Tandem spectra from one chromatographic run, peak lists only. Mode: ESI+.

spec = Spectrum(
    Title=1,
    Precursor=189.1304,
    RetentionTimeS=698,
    msms={94.0642: 16, 106.9030: 13, 107.0904: 12, 118.9513: 12, 130.0742: 17, 134.0955: 100, 135.0994: 13, 149.1187: 49, 150.1183: 15, 160.1117: 16, 171.1031: 19, 173.0839: 16, 174.1175: 27, 175.1216: 11}
)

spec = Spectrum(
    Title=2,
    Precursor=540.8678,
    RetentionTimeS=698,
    msms={129.9857: 32, 135.0023: 36, 150.1265: 21, 158.9620: 35, 200.9485: 100, 201.9557: 17, 226.9528: 32, 255.1620: 16, 265.9645: 19, 282.2727: 16, 362.9180: 18, 389.1436: 16, 403.1694: 18, 440.2490: 17}
)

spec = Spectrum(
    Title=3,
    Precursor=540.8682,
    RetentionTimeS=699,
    msms={129.9849: 17, 135.0006: 14, 158.9645: 36, 197.9721: 17, 198.9812: 18, 199.1131: 15, 200.9511: 100, 226.9502: 28, 268.2529: 16, 294.9494: 19, 320.9589: 16, 366.3613: 15, 538.3087: 15, 538.4243: 15}
)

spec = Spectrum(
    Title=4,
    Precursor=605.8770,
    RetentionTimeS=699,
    msms={129.9870: 25, 158.9623: 27, 200.9524: 100, 205.0142: 14, 221.9697: 15, 226.9501: 39, 265.9637: 55, 336.9186: 39, 336.9458: 17, 362.9296: 14, 406.9243: 16, 461.2920: 16, 541.4658: 20, 603.5341: 23}
)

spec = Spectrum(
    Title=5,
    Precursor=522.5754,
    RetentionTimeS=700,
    msms={129.9823: 60, 153.0558: 46, 158.9645: 49, 165.0434: 52, 200.9490: 46, 220.1241: 59, 226.9481: 67, 270.3137: 100, 277.1534: 46, 371.9453: 57, 451.2569: 63, 455.3288: 47, 477.4010: 53, 520.5846: 78}
)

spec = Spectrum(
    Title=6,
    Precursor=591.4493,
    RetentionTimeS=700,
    msms={129.9936: 89, 197.9843: 68, 200.9546: 93, 236.9912: 62, 265.9592: 83, 294.9744: 67, 311.1422: 78, 362.9195: 100, 434.8957: 66, 485.8040: 70, 588.4642: 92, 588.5304: 63, 589.3925: 64, 589.4846: 89}
)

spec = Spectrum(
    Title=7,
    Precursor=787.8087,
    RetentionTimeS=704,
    msms={184.0768: 17, 226.9489: 100, 242.9232: 19, 294.9300: 19, 311.9318: 29, 323.1522: 18, 362.9317: 33, 379.9005: 17, 387.3419: 19, 401.9499: 18, 447.8957: 21, 498.9184: 29, 519.8619: 18, 522.6051: 20}
)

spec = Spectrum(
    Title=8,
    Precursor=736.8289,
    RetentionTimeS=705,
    msms={158.9652: 28, 226.9513: 100, 242.9289: 15, 294.9400: 14, 362.9232: 28, 430.9158: 46, 431.9181: 15, 472.8994: 29, 498.8999: 37, 566.8875: 20, 567.8673: 14, 603.4935: 16, 634.8729: 25, 702.8631: 15}
)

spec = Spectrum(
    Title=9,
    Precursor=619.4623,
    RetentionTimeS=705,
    msms={129.9908: 17, 162.9376: 16, 197.9800: 19, 200.9507: 16, 226.9512: 100, 230.0081: 17, 265.9640: 17, 336.9276: 20, 367.9054: 20, 430.9301: 19, 465.2068: 23, 585.4835: 75, 586.4846: 24, 602.4758: 35}
)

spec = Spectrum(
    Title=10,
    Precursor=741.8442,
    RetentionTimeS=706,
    msms={200.9500: 41, 226.9524: 63, 227.9512: 27, 264.9349: 15, 265.9612: 100, 294.9382: 18, 336.9285: 35, 362.9345: 25, 401.9318: 17, 404.9154: 34, 430.9207: 18, 469.9198: 26, 609.4933: 27, 641.8177: 17}
)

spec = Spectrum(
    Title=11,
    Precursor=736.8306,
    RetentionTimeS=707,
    msms={158.9671: 17, 226.9497: 100, 265.9695: 18, 294.9366: 46, 336.9261: 18, 363.9362: 20, 379.9120: 19, 394.8854: 17, 430.9121: 34, 498.8959: 30, 566.8943: 41, 634.8811: 40, 686.4530: 18, 702.8475: 23}
)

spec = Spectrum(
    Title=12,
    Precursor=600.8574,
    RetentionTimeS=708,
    msms={158.9635: 28, 162.9402: 13, 191.0964: 13, 205.1152: 14, 226.9517: 100, 227.9616: 13, 287.0866: 14, 362.9261: 63, 366.9062: 13, 430.9145: 63, 431.9059: 13, 498.9025: 15, 566.8838: 15, 598.9079: 15}
)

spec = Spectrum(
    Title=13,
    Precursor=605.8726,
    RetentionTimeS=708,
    msms={98.0690: 14, 129.9887: 21, 158.9629: 23, 197.9717: 25, 200.9506: 100, 226.9496: 74, 265.9625: 62, 266.9628: 20, 443.3507: 19, 476.1695: 16, 511.4330: 16, 523.4101: 21, 563.4366: 17, 563.5129: 16}
)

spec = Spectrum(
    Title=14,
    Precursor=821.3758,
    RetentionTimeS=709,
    msms={158.9656: 11, 176.9737: 9, 208.9484: 7, 226.9490: 21, 362.9156: 9, 430.9195: 13, 488.8781: 10, 684.3696: 6, 685.4352: 100, 686.4428: 54, 687.4399: 15, 688.4626: 8, 726.4554: 6, 801.5926: 6}
)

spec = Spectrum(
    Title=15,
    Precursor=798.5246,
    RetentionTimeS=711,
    msms={136.1125: 100, 137.1155: 21, 226.9526: 11, 300.9895: 3, 327.9968: 3, 362.9279: 3, 430.9144: 5, 498.9023: 4, 499.9239: 4, 639.8803: 3, 685.4419: 8, 686.4465: 4, 687.4543: 4}
)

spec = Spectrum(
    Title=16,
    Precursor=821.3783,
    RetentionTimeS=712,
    msms={158.9619: 5, 217.0590: 5, 226.9498: 12, 294.9377: 6, 430.9186: 6, 498.8950: 6, 566.9037: 5, 586.9223: 5, 685.4351: 100, 686.4302: 49, 686.7484: 7, 687.4343: 11, 688.4463: 7, 819.5964: 6}
)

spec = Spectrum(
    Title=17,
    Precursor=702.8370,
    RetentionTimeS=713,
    msms={158.9637: 13, 226.9495: 80, 227.9521: 7, 228.9517: 5, 294.9399: 18, 362.9253: 61, 363.9222: 9, 364.9231: 9, 430.9107: 100, 431.9144: 18, 432.9059: 6, 498.8966: 24, 499.9021: 6, 566.8813: 19}
)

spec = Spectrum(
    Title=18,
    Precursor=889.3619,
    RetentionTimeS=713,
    msms={158.9615: 30, 226.2121: 23, 226.9490: 100, 227.1255: 17, 228.1514: 11, 274.8792: 13, 294.9373: 10, 430.9360: 17, 440.2567: 11, 472.9021: 10, 489.4161: 12, 685.4434: 20, 686.4407: 12, 770.8467: 21}
)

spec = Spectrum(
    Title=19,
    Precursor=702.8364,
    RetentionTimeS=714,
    msms={158.9628: 16, 226.9508: 100, 294.9376: 11, 362.9261: 34, 430.9109: 12, 432.9184: 3, 498.8993: 4}
)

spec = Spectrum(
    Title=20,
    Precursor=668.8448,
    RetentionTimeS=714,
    msms={159.9684: 22, 226.9507: 100, 227.9536: 16, 283.2678: 15, 331.1924: 16, 362.9266: 77, 363.9755: 16, 399.0804: 16, 420.8830: 20, 430.9100: 23, 464.9008: 20, 498.9043: 32, 536.9503: 19, 566.8855: 34}
)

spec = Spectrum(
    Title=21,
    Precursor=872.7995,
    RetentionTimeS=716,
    msms={158.9645: 45, 159.9657: 31, 208.9012: 18, 226.9500: 100, 362.9180: 29, 430.9301: 40, 498.9006: 42, 532.8579: 18, 566.8929: 29, 605.8967: 23, 610.4055: 19, 771.2238: 16, 838.8145: 17, 869.7352: 23}
)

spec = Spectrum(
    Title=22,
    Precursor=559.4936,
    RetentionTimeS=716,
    msms={140.9585: 31, 158.9613: 100, 162.9370: 30, 216.9213: 60, 218.9167: 37, 226.9508: 93, 227.9594: 26, 254.1045: 32, 285.1094: 25, 347.0046: 25, 367.2097: 30, 445.3717: 25, 556.4135: 27, 557.3369: 29}
)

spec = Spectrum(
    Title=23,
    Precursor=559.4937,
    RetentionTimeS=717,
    msms={158.9644: 95, 200.9532: 48, 216.9230: 75, 217.9294: 86, 218.9177: 78, 226.9470: 51, 230.9286: 100, 290.8741: 48, 291.1797: 53, 362.9314: 55, 366.8966: 55, 502.8700: 57, 517.4925: 48, 541.3392: 60}
)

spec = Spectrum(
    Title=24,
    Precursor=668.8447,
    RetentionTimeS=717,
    msms={158.9638: 22, 226.9495: 100, 294.9393: 26, 311.2903: 14, 362.9251: 49, 363.9200: 15, 397.0426: 13, 404.8994: 13, 430.9131: 44, 498.9042: 25, 564.9517: 14, 566.8817: 23, 599.4357: 17, 666.5134: 21}
)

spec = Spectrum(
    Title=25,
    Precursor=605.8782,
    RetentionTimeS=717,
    msms={129.9811: 32, 197.9785: 31, 200.9523: 76, 201.9612: 24, 216.9242: 21, 226.9494: 100, 235.1270: 19, 243.9357: 16, 265.9572: 70, 336.9221: 32, 367.1139: 21, 420.2780: 18, 545.4821: 19, 585.0563: 29}
)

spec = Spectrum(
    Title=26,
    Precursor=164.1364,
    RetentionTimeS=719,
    msms={91.0543: 7, 93.0707: 7, 107.0736: 7, 117.0551: 7, 118.0720: 9, 120.0806: 27, 121.0806: 8, 134.0957: 64, 135.1025: 100, 136.1039: 21, 137.1145: 7, 148.1075: 16, 148.1406: 9, 149.1197: 25}
)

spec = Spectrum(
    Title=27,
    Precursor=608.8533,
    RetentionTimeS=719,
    msms={158.9626: 20, 200.9489: 100, 226.9539: 32, 227.9469: 19, 228.9545: 19, 249.1570: 20, 265.9597: 60, 336.9251: 52, 337.9292: 19, 363.2457: 21, 404.9130: 62, 430.9004: 21, 469.9333: 20, 561.8899: 19}
)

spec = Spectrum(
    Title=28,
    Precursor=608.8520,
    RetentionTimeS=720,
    msms={129.9866: 28, 130.9879: 17, 132.9977: 21, 158.9616: 30, 197.9717: 20, 200.9498: 100, 201.9496: 19, 226.9482: 54, 265.9561: 25, 268.9407: 19, 270.9749: 20, 336.9286: 32, 399.2100: 19, 430.9023: 20}
)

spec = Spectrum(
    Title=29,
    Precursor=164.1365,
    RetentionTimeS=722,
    msms={105.0528: 11, 109.0888: 10, 115.0505: 8, 117.0658: 9, 120.0811: 22, 121.0831: 13, 122.0961: 8, 134.0950: 100, 135.1034: 82, 136.1060: 21, 138.0996: 10, 148.1110: 15, 149.1195: 36, 150.1200: 8}
)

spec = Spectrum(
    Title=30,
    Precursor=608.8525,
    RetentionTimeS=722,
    msms={158.9710: 23, 200.9523: 56, 265.9602: 72, 266.9638: 17, 270.9815: 32, 336.8507: 17, 336.9242: 100, 338.9286: 20, 363.1773: 21, 401.9352: 20, 404.9142: 65, 446.8949: 52, 514.8691: 17, 587.3730: 25}
)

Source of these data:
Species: Acropora yongei
Instrument: maXis
This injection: material: coral tissue extract; extract: 70% methanol; method: C18 UPLC, positive ESI, maXis Q-TOF
Dataset: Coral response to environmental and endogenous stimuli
